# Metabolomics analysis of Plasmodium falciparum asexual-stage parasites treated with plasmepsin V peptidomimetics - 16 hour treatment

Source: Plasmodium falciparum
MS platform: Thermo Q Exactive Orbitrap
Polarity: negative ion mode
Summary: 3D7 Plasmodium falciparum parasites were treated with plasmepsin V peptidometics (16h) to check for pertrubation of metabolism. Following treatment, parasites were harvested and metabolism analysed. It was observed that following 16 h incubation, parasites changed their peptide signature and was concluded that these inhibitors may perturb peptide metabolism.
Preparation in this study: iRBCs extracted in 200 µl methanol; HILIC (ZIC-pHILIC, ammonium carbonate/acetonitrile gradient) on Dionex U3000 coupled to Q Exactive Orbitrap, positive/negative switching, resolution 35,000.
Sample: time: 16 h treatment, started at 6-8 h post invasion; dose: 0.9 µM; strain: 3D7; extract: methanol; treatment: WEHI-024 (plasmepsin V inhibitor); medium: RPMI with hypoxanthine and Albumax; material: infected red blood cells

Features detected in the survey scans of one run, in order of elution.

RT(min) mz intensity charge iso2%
14.31 353.027 8.5e4 - -
14.31 405.887 7.1e4 - -
14.31 390.983 6.5e4 - -
14.31 130.087 5.2e4 - -
14.31 551.013 5.0e4 - -
14.31 269.972 5.0e4 - -
14.31 152.012 4.7e4 - -
14.31 429.932 4.7e4 - -
14.31 275.066 4.2e4 - -
14.32 188.056 7.4e4 - -
14.32 362.103 7.1e4 - -
14.32 114.936 6.5e4 - -
14.32 208.011 6.2e4 - -
14.32 174.017 6.1e4 - -
14.32 505.843 5.5e4 - -
14.32 289.956 5.4e4 - -
14.32 254.018 5.1e4 - -
14.34 192.018 2.2e5 - -
14.34 570.388 1.2e5 1 -
14.34 218.007 1.0e5 - -
14.34 467.887 7.7e4 - -
14.34 282.015 7.1e4 - -
14.34 796.558 4.3e4 - -
14.36 381.970 6.1e4 - -
14.36 155.059 5.2e4 - -
14.36 122.985 4.7e4 - -
14.36 167.058 4.2e4 - -
14.37 140.919 6.6e4 - -
14.37 196.926 6.6e4 - -
14.37 116.950 4.1e4 - -
14.39 142.917 7.0e4 - -
14.39 247.985 6.3e4 - -
14.39 757.426 6.3e4 1 -
14.40 329.930 4.5e4 - -
14.42 246.062 9.9e4 - -
14.42 254.862 5.2e4 - -
14.44 759.425 7.9e4 1 -
14.44 358.799 7.4e4 - -
14.45 110.985 1.7e5 - -
14.45 261.073 1.2e5 - -
14.45 606.399 4.9e4 - -
14.47 304.115 1.5e5 - -
14.47 561.780 5.3e4 - -
14.47 116.935 4.2e4 - -
14.48 269.088 4.7e4 - -
14.48 339.071 4.1e4 - -
14.50 559.782 1.4e5 - -
14.50 744.792 7.6e4 - -
14.50 759.697 6.9e4 - -
14.50 515.792 6.0e4 - -
14.50 322.917 5.8e4 - -
14.52 508.921 7.2e4 - -
14.52 443.852 6.3e4 - -
14.52 202.004 5.5e4 - -
14.52 721.741 5.3e4 - -
14.52 212.075 5.3e4 - -
14.52 599.736 4.3e4 - -
14.53 146.025 2.3e5 - -
14.53 125.018 1.3e5 - -
14.53 146.070 8.8e4 - -
14.53 621.783 7.4e4 - -
14.53 729.890 6.1e4 - -
14.53 661.737 5.5e4 - -
14.53 528.904 5.2e4 - -
14.53 129.019 4.9e4 - -
14.53 545.882 4.4e4 - -
14.55 459.826 2.3e5 1 44
14.55 377.880 1.4e5 - -
14.55 305.940 1.3e5 - -
14.55 644.836 1.2e5 1 36
14.55 405.895 4.7e4 - -
14.55 146.092 4.4e4 - -
14.56 168.028 1.9e5 - -
14.56 521.826 1.4e5 - -
14.56 228.081 1.3e5 - -
14.56 629.933 9.7e4 1 43
14.56 326.110 9.6e4 - -
14.56 516.064 8.3e4 - -
14.56 468.130 6.2e4 - -
14.56 284.268 5.8e4 - -
14.56 523.825 5.7e4 - -
14.56 88.040 4.7e4 - -
14.56 483.871 4.2e4 - -
14.58 453.335 1.9e5 - -
14.58 423.868 1.3e5 - -
14.58 591.975 1.1e5 1 31
14.58 462.933 6.6e4 - -
14.58 546.877 6.4e4 - -
14.58 168.043 5.5e4 - -
14.58 600.846 4.9e4 - -
14.58 761.695 4.6e4 - -
14.58 739.029 4.4e4 - -
14.58 623.783 4.3e4 - -
14.58 684.793 4.2e4 - -
14.59 506.922 2.3e5 1 -
14.59 321.131 2.0e5 - -
14.59 544.878 1.7e5 - -
14.59 554.020 1.4e5 1 -
14.59 147.043 1.2e5 - -
14.59 223.994 1.0e5 - -
14.59 606.879 7.2e4 - -
14.59 844.751 5.5e4 - -
14.59 402.022 4.6e4 - -
14.59 339.916 4.3e4 - -
14.59 967.762 4.1e4 - -
14.61 323.912 2.2e5 - -
14.61 146.026 2.2e5 - -
14.61 166.023 1.9e5 - -
14.61 824.561 9.1e4 1 -
14.61 659.739 8.7e4 - -
14.61 364.066 7.6e4 - -
14.61 383.914 6.8e4 - -
14.61 390.992 6.7e4 - -
14.61 386.130 4.9e4 - -
14.61 239.140 4.8e4 - -
14.61 379.879 4.2e4 - -
14.63 146.056 2.2e5 - -
14.63 300.049 8.5e4 - -
14.63 597.739 6.6e4 - -
14.63 590.992 4.9e4 - -
14.64 560.785 4.3e4 - -
14.66 330.071 2.1e5 1 -
14.66 161.046 1.5e5 - -
14.66 505.938 9.3e4 - -
14.66 682.797 6.6e4 - -
14.66 256.236 5.9e4 - -
14.67 211.002 1.8e5 - -
14.67 193.035 1.1e5 - -
14.67 221.082 8.5e4 - -
14.67 180.060 5.1e4 - -
14.67 543.894 5.1e4 - -
14.69 368.027 2.4e5 1 -
14.69 405.982 1.7e5 - -
14.69 89.024 1.5e5 - -
14.69 605.896 5.9e4 - -
14.70 294.179 6.0e4 - -
14.70 169.098 5.1e4 - -
14.72 143.035 9.6e4 - -
14.72 113.024 9.5e4 - -
14.72 741.503 9.0e4 - -
14.72 109.041 7.1e4 - -
14.72 116.968 6.4e4 - -
14.72 165.040 4.7e4 - -
14.72 705.853 4.2e4 - -
14.74 385.146 1.2e5 - -
14.74 158.970 4.7e4 - -
14.75 119.035 9.8e4 - -
14.75 101.024 9.7e4 - -
14.75 167.044 9.5e4 - -
14.75 482.887 9.4e4 - -
14.75 223.010 5.4e4 - -
14.75 321.933 4.6e4 - -
14.75 820.713 4.5e4 - -
14.77 367.043 1.7e5 - -
14.77 247.016 8.6e4 - -
14.77 582.844 6.9e4 - -
14.77 460.840 6.7e4 - -
14.77 782.759 4.7e4 - -
14.78 558.798 8.2e4 - -
14.78 504.954 7.9e4 - -
14.78 560.795 5.6e4 - -
14.78 444.931 4.5e4 - -
14.78 97.984 4.3e4 - -
14.80 404.999 1.2e5 - -
14.80 823.568 1.2e5 - -
14.80 125.036 7.4e4 - -
14.80 171.139 5.8e4 - -
14.80 304.956 5.3e4 - -
14.80 193.065 4.4e4 - -
14.80 766.869 4.4e4 - -
14.82 145.081 1.8e5 - -
14.82 458.842 1.6e5 - -
14.82 145.053 1.5e5 - -
14.82 322.929 1.4e5 - -
14.82 145.040 1.2e5 - -
14.82 620.799 1.1e5 1 50
14.82 227.008 7.2e4 - -
14.82 596.755 5.8e4 - -
14.82 514.808 5.7e4 - -
14.82 330.090 4.8e4 - -
14.82 341.109 4.3e4 - -
14.82 291.131 4.2e4 - -
14.82 378.895 4.2e4 - -
14.82 760.708 4.1e4 - -
14.83 382.931 2.0e5 - -
14.83 520.842 1.8e5 - -
14.83 422.885 9.9e4 - -
14.83 145.077 8.7e4 - -
14.83 199.170 6.5e4 - -
14.83 722.755 5.5e4 - -
14.83 566.956 5.1e4 - -
14.83 758.714 5.0e4 - -
14.83 666.912 4.7e4 - -
14.83 696.713 4.7e4 - -
14.83 371.230 4.3e4 - -
14.83 604.911 4.2e4 - -
14.85 354.011 7.7e4 - -
14.86 376.896 1.3e5 - -
14.86 391.967 9.1e4 - -
14.86 316.055 8.1e4 - -
14.86 658.755 7.1e4 - -
14.86 522.840 6.8e4 - -
14.86 227.167 5.1e4 - -
14.88 720.758 7.5e4 - -
14.89 116.976 8.0e4 - -
14.91 320.844 8.8e4 - -
14.91 707.728 4.5e4 - -
14.91 305.028 4.4e4 - -
14.93 267.072 2.2e5 - -
14.93 132.041 5.2e4 - -
14.93 156.952 4.3e4 - -
14.94 116.943 6.5e4 - -
14.94 467.014 4.9e4 - -
14.94 409.853 4.9e4 - -
14.94 798.651 4.8e4 - -
14.94 645.724 4.4e4 - -
14.94 430.062 4.4e4 - -
14.96 407.854 1.6e5 - -
14.96 487.100 5.6e4 - -
14.96 607.767 5.5e4 - -
14.96 547.764 5.3e4 - -
14.96 447.809 5.2e4 - -
14.96 583.722 4.6e4 - -
14.97 208.962 1.7e5 - -
14.97 445.811 1.3e5 - -
14.97 115.004 1.2e5 - -
14.97 88.040 1.1e5 - -
14.97 309.897 9.5e4 - -
14.97 116.973 8.2e4 - -
14.97 545.766 6.7e4 - -
14.97 160.972 5.7e4 - -
14.97 501.777 5.1e4 - -
14.97 747.678 4.8e4 - -
14.97 333.178 4.1e4 - -
14.97 560.226 4.1e4 - -
14.99 269.943 1.7e5 - -
14.99 116.951 1.2e5 - -
14.99 507.810 9.1e4 - -
14.99 227.951 8.2e4 - -
14.99 363.864 7.4e4 - -
14.99 745.681 6.8e4 - -
14.99 132.011 4.8e4 - -
15.01 116.944 8.0e4 - -
15.01 160.924 5.8e4 - -
15.02 231.987 1.1e5 - -
15.02 211.001 6.6e4 - -
15.04 290.043 6.7e4 - -
15.05 358.800 8.8e4 - -
15.07 334.033 1.9e5 - -
15.07 255.072 1.7e5 - -
15.07 371.989 7.5e4 - -
15.10 149.046 5.2e4 - -
15.13 679.505 9.4e4 - -
15.13 444.826 9.0e4 - -
15.13 583.382 8.8e4 1 -
15.13 308.913 7.1e4 - -
15.13 408.869 5.2e4 - -
15.15 506.827 8.6e4 - -
15.15 301.056 6.8e4 - -
15.15 362.881 5.7e4 - -
15.15 606.783 5.7e4 - -
15.15 544.781 5.4e4 - -
15.15 468.871 5.4e4 - -
15.15 222.885 5.2e4 - -
15.15 247.984 4.6e4 - -
15.15 270.957 4.6e4 - -
15.15 726.619 4.2e4 - -
15.17 406.871 1.6e5 - -
15.17 114.020 1.5e5 - -
15.17 243.099 7.6e4 - -
15.17 455.751 6.2e4 - -
15.17 582.740 4.6e4 - -
15.17 706.741 4.5e4 - -
15.18 368.915 1.0e5 - -
15.18 302.534 7.0e4 - -
15.18 131.036 6.0e4 - -
15.18 912.514 4.2e4 - -
15.20 210.029 6.5e4 - -
15.20 116.974 6.5e4 - -
15.20 226.967 4.6e4 - -
15.20 354.827 4.2e4 - -
15.21 182.931 7.7e4 - -
15.21 737.646 6.5e4 - -
15.21 171.000 6.5e4 - -
15.21 755.624 5.1e4 - -
15.23 116.971 5.4e4 - -
15.23 788.512 4.8e4 - -
15.23 613.644 4.2e4 - -
15.23 277.144 4.1e4 - -
15.25 427.025 9.8e4 1 -
15.25 262.041 6.9e4 - -
15.25 644.031 6.4e4 - -
15.25 346.056 5.9e4 - -
15.25 317.111 4.4e4 - -
15.25 111.020 4.2e4 - -
15.26 90.971 8.3e4 - -
15.26 119.050 5.6e4 - -
15.26 160.968 4.7e4 - -
15.26 252.004 4.4e4 - -
15.28 463.978 1.9e5 1 -
15.29 200.942 6.8e4 - -
15.29 160.960 6.7e4 - -
15.29 568.730 4.8e4 - -
15.29 434.891 4.4e4 - -
15.29 563.935 4.4e4 - -
15.31 298.994 2.0e5 - -
15.31 193.123 4.4e4 - -
15.31 321.131 4.3e4 - -
15.33 258.038 6.8e4 - -
15.33 658.666 5.6e4 - -
15.33 856.577 4.6e4 - -
15.34 396.935 7.9e4 - -
15.34 655.666 6.9e4 - -
15.34 593.664 6.1e4 - -
15.34 578.683 5.5e4 - -
15.34 639.688 4.5e4 - -
15.36 296.978 1.6e5 - -
15.36 160.963 9.9e4 - -
15.36 656.665 9.4e4 - -
15.36 113.024 8.0e4 - -
15.36 160.972 6.2e4 - -
15.36 825.576 4.4e4 - -
15.36 840.599 4.2e4 - -
15.38 116.974 8.4e4 - -
15.38 384.996 7.7e4 - -
15.38 790.511 6.8e4 - -
15.38 160.924 4.9e4 - -
15.39 224.166 1.5e5 - -
15.39 141.974 9.3e4 - -
15.39 624.664 8.5e4 - -
15.39 906.559 5.0e4 - -
15.39 360.798 4.2e4 - -
15.39 763.576 4.1e4 - -
15.41 707.641 5.5e4 - -
15.41 938.555 4.8e4 - -
15.41 179.929 4.6e4 - -
15.41 518.751 4.2e4 - -
15.41 813.554 4.1e4 - -
15.42 506.729 1.2e5 1 -
15.42 420.800 7.2e4 - -
15.42 378.770 6.1e4 - -
15.42 230.087 4.3e4 - -
15.44 116.951 1.3e5 - -
15.44 307.115 1.1e5 - -
15.44 160.935 9.2e4 - -
15.44 526.361 6.7e4 - -
15.46 171.041 7.0e4 - -
15.46 444.815 6.0e4 - -
15.46 160.975 5.8e4 - -
15.47 116.968 1.5e5 - -
15.47 606.685 1.1e5 - -
15.47 160.931 6.0e4 - -
15.47 616.640 5.9e4 - -
15.47 568.731 5.7e4 - -
15.47 856.578 5.1e4 - -
15.47 272.838 4.4e4 - -
15.49 244.903 1.6e5 - -
15.49 525.707 1.1e5 1 -
15.49 160.963 1.0e5 - -
15.49 236.886 7.5e4 - -
15.49 266.010 6.1e4 - -
15.50 344.859 9.2e4 - -
15.50 693.622 6.5e4 - -
15.50 267.039 6.2e4 - -
15.50 757.623 5.2e4 - -
15.52 240.857 1.5e5 - -
15.52 687.666 6.9e4 - -
15.52 299.865 6.5e4 - -
15.52 844.557 5.3e4 - -
15.52 900.599 4.4e4 - -
15.54 117.019 2.1e5 - -
15.54 217.919 6.6e4 - -
15.54 787.624 4.5e4 - -
15.54 189.052 4.1e4 - -
15.55 242.895 1.7e5 - -
15.55 116.943 7.7e4 - -
15.55 155.919 6.8e4 - -
15.55 239.968 6.0e4 - -
15.57 707.642 6.3e4 - -
15.57 805.601 4.3e4 - -
15.58 576.685 1.6e5 - -
15.58 700.686 7.7e4 - -
15.58 334.126 7.1e4 - -
15.58 116.974 6.9e4 - -
15.58 1006.513 5.9e4 - -
15.58 567.732 4.6e4 - -
15.58 990.420 4.3e4 - -
15.60 738.643 1.5e5 - -
15.60 337.821 1.1e5 - -
15.60 212.044 1.0e5 - -
15.60 134.970 1.0e5 - -
15.60 798.644 8.9e4 - -
15.60 456.751 6.7e4 - -
15.60 914.511 5.4e4 - -
15.60 618.710 5.0e4 - -
15.60 726.622 4.3e4 - -
15.62 256.870 1.5e5 - -
15.62 276.066 7.0e4 - -
15.62 737.645 6.8e4 - -
15.62 184.986 5.9e4 - -
